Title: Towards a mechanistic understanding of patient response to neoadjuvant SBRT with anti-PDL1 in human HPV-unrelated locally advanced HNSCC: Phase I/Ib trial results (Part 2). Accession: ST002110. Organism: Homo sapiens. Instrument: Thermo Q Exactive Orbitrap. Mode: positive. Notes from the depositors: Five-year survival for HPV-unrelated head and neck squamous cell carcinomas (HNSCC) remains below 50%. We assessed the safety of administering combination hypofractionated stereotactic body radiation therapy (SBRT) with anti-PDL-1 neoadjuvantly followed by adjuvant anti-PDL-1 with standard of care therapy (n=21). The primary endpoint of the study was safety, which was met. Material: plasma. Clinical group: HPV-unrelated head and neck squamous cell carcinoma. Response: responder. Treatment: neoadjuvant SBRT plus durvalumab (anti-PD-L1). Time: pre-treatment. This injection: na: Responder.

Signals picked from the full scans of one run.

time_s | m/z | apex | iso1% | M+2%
216 | 797.587 | 1.7e3 | - | -
216 | 152.107 | 1.5e3 | - | -
216 | 81.045 | 9.5e4 | 5 | -
216 | 99.055 | 2.9e4 | - | -
216 | 71.060 | 1.4e4 | - | -
216 | 98.071 | 1.3e4 | - | -
216 | 72.044 | 6.3e3 | - | -
216 | 96.056 | 6.2e3 | - | -
216 | 862.624 | 3.7e3 | - | -
216 | 90.507 | 3.4e3 | - | -
216 | 218.978 | 2.9e3 | - | -
216 | 151.097 | 1.7e3 | - | -
216 | 185.988 | 1.5e3 | - | -
217 | 219.976 | 2.3e3 | - | -
217 | 182.018 | 1.9e3 | - | -
217 | 268.263 | 1.7e3 | - | -
217 | 754.535 | 1.6e3 | - | -
217 | 152.047 | 2.9e3 | - | -
217 | 884.607 | 2.3e3 | - | -
217 | 716.523 | 1.5e3 | - | -
218 | 537.166 | 1.2e4 | - | -
218 | 538.162 | 6.9e3 | 41 | -
218 | 140.082 | 3.9e4 | - | -
218 | 99.055 | 2.3e4 | - | -
218 | 71.060 | 9.1e3 | - | -
218 | 98.071 | 7.3e3 | - | -
218 | 123.055 | 3.0e3 | - | -
219 | 104.107 | 1.9e4 | - | -
219 | 215.983 | 1.3e4 | - | -
219 | 174.957 | 6.9e3 | - | -
219 | 152.082 | 4.9e3 | - | -
219 | 90.507 | 3.5e3 | - | -
219 | 568.337 | 3.0e3 | - | -
219 | 814.627 | 2.7e3 | - | -
219 | 183.020 | 1.8e3 | - | -
219 | 746.567 | 1.7e3 | - | -
219 | 184.069 | 1.4e3 | - | -
219 | 754.061 | 1.1e3 | - | -
219 | 116.071 | 9.7e2 | - | -
219 | 536.165 | 2.6e4 | - | -
219 | 557.094 | 1.4e4 | 38 | 34
219 | 796.076 | 4.1e3 | - | -
219 | 112.021 | 4.0e3 | - | -
219 | 771.068 | 2.9e3 | - | -
219 | 787.663 | 2.3e3 | - | -
219 | 743.576 | 2.3e3 | - | -
219 | 793.592 | 2.3e3 | - | -
219 | 228.232 | 2.3e3 | - | -
219 | 543.325 | 2.2e3 | - | -
219 | 741.528 | 1.9e3 | - | -
219 | 158.986 | 1.8e3 | - | -
220 | 82.945 | 4.6e4 | - | -
220 | 784.076 | 3.0e3 | - | -
221 | 754.565 | 1.3e3 | - | -
221 | 273.167 | 1.3e3 | - | -
222 | 819.572 | 3.0e3 | - | -
222 | 805.053 | 3.0e3 | - | -
222 | 753.054 | 1.5e3 | - | -
222 | 115.123 | 1.3e3 | - | -
223 | 585.270 | 6.8e4 | 39 | 7
223 | 179.933 | 8.0e3 | - | -
223 | 584.263 | 6.5e3 | - | -
223 | 163.001 | 6.2e3 | - | -
223 | 164.998 | 3.9e3 | - | -
223 | 130.095 | 3.7e3 | - | -
223 | 142.901 | 3.2e3 | - | -
223 | 299.110 | 2.9e3 | - | -
223 | 245.100 | 1.2e3 | - | -
223 | 80.948 | 2.6e5 | - | -
223 | 74.096 | 2.4e5 | 4 | -
223 | 89.068 | 1.4e5 | 5 | -
223 | 82.945 | 8.6e4 | - | -
223 | 121.974 | 7.6e4 | - | -
223 | 123.971 | 2.4e4 | - | -
223 | 236.998 | 2.3e4 | - | -
223 | 629.234 | 2.2e4 | 42 | -
223 | 140.904 | 1.3e4 | - | -
223 | 198.862 | 9.6e3 | - | -
223 | 196.865 | 8.2e3 | - | -
223 | 111.092 | 6.5e3 | - | -
223 | 181.930 | 6.1e3 | - | -
223 | 299.139 | 5.7e3 | - | -
223 | 106.001 | 4.0e3 | - | -
223 | 135.003 | 3.9e3 | - | -
223 | 132.987 | 3.5e3 | - | -
223 | 204.934 | 3.1e3 | - | -
223 | 244.960 | 2.8e3 | - | -
223 | 87.092 | 2.7e3 | - | -
224 | 103.955 | 4.0e5 | 2 | 44
224 | 102.128 | 3.3e5 | 6 | -
224 | 90.977 | 2.6e5 | - | -
224 | 153.139 | 1.2e5 | 7 | -
224 | 226.951 | 9.7e4 | 3 | -
224 | 88.112 | 9.5e4 | 5 | -
224 | 69.045 | 9.5e4 | 3 | -
224 | 158.964 | 9.5e4 | - | -
224 | 216.923 | 7.8e4 | - | -
224 | 247.166 | 6.9e4 | 14 | -
224 | 150.128 | 6.6e4 | 9 | -
224 | 86.096 | 3.2e4 | - | -
224 | 122.096 | 3.0e4 | - | -
224 | 121.966 | 2.9e4 | - | -
224 | 203.933 | 2.9e4 | - | -
224 | 162.907 | 2.8e4 | - | -
224 | 96.922 | 2.7e4 | - | -
224 | 218.920 | 2.2e4 | - | -
224 | 148.935 | 2.2e4 | - | -
224 | 138.906 | 2.2e4 | - | -
224 | 206.894 | 2.2e4 | - | -
224 | 184.889 | 2.0e4 | - | -
224 | 194.118 | 1.9e4 | - | -
224 | 136.112 | 1.9e4 | - | -
224 | 231.928 | 1.7e4 | - | -
224 | 838.509 | 1.7e4 | 67 | -
224 | 158.998 | 1.7e4 | - | -
224 | 88.076 | 1.6e4 | - | -
224 | 862.509 | 1.6e4 | 41 | 55
224 | 848.537 | 1.5e4 | 47 | -
224 | 185.115 | 1.4e4 | - | -
224 | 118.122 | 1.3e4 | - | -
224 | 130.159 | 1.3e4 | - | -
224 | 262.180 | 1.3e4 | - | -
224 | 176.143 | 1.2e4 | - | -
224 | 208.891 | 1.1e4 | - | -
224 | 294.939 | 1.1e4 | - | -
224 | 306.819 | 1.1e4 | - | -
224 | 190.902 | 1.1e4 | - | -
224 | 872.537 | 1.0e4 | 62 | -
224 | 123.964 | 1.0e4 | - | -
224 | 232.896 | 1.0e4 | - | -
224 | 684.202 | 9.4e3 | 50 | 43
224 | 110.071 | 9.3e3 | - | -
224 | 316.848 | 8.5e3 | - | -
224 | 116.143 | 7.8e3 | - | -
224 | 171.185 | 7.7e3 | - | -
224 | 866.540 | 7.7e3 | 55 | 43
224 | 876.569 | 7.6e3 | 61 | -
224 | 248.056 | 7.5e3 | - | -
224 | 362.926 | 7.5e3 | - | -
224 | 258.980 | 7.3e3 | - | -
224 | 150.932 | 7.2e3 | - | -
224 | 173.079 | 7.2e3 | - | -
224 | 98.919 | 6.9e3 | - | -
224 | 165.925 | 6.9e3 | - | -
224 | 116.082 | 6.9e3 | - | -
224 | 850.553 | 6.8e3 | 58 | -
224 | 352.897 | 6.8e3 | - | -
224 | 308.816 | 6.6e3 | - | -
224 | 250.177 | 6.6e3 | - | -
224 | 274.881 | 6.5e3 | - | -
224 | 171.943 | 5.9e3 | - | -
224 | 120.055 | 5.9e3 | - | -
224 | 256.820 | 5.6e3 | - | -
224 | 160.996 | 5.4e3 | - | -
224 | 243.941 | 5.4e3 | - | -
224 | 276.878 | 5.2e3 | - | -
224 | 220.865 | 5.2e3 | - | -
224 | 766.536 | 5.0e3 | - | -
224 | 835.665 | 4.6e3 | - | -
224 | 242.847 | 4.5e3 | - | -
224 | 790.535 | 4.4e3 | 54 | -
224 | 123.092 | 4.3e3 | - | -
224 | 233.913 | 4.3e3 | - | -
224 | 127.087 | 4.2e3 | - | -
224 | 807.635 | 4.2e3 | - | -
224 | 139.087 | 4.2e3 | - | -
224 | 192.138 | 4.0e3 | - | -
224 | 889.528 | 4.0e3 | - | -
224 | 920.468 | 4.0e3 | - | -
224 | 138.103 | 4.0e3 | - | -
224 | 189.962 | 3.7e3 | - | -
224 | 167.923 | 3.6e3 | - | -
224 | 151.123 | 3.5e3 | - | -
224 | 248.860 | 3.4e3 | - | -
224 | 223.884 | 3.4e3 | - | -
224 | 155.154 | 3.3e3 | - | -
224 | 264.852 | 3.2e3 | - | -
224 | 125.107 | 3.2e3 | - | -
224 | 178.159 | 3.2e3 | - | -
224 | 904.477 | 3.1e3 | - | -
224 | 137.107 | 3.1e3 | - | -
224 | 120.102 | 2.5e3 | - | -
224 | 163.907 | 2.4e3 | - | -
224 | 834.653 | 2.3e3 | - | -
224 | 139.123 | 1.8e3 | - | -
224 | 780.551 | 1.7e5 | 50 | -
224 | 804.551 | 1.5e5 | 52 | -
224 | 132.003 | 7.5e4 | - | -
224 | 230.248 | 5.4e4 | - | -
224 | 107.967 | 3.0e4 | - | -
224 | 725.556 | 2.8e4 | 42 | 10
224 | 830.566 | 2.6e4 | 51 | -
224 | 148.993 | 1.7e4 | - | -
224 | 828.551 | 1.4e4 | - | -
224 | 242.925 | 1.4e4 | - | -
224 | 194.154 | 1.3e4 | - | -
224 | 796.525 | 1.3e4 | 49 | -
224 | 820.525 | 1.1e4 | 65 | -
224 | 165.113 | 8.9e3 | - | -
224 | 184.169 | 8.8e3 | - | -
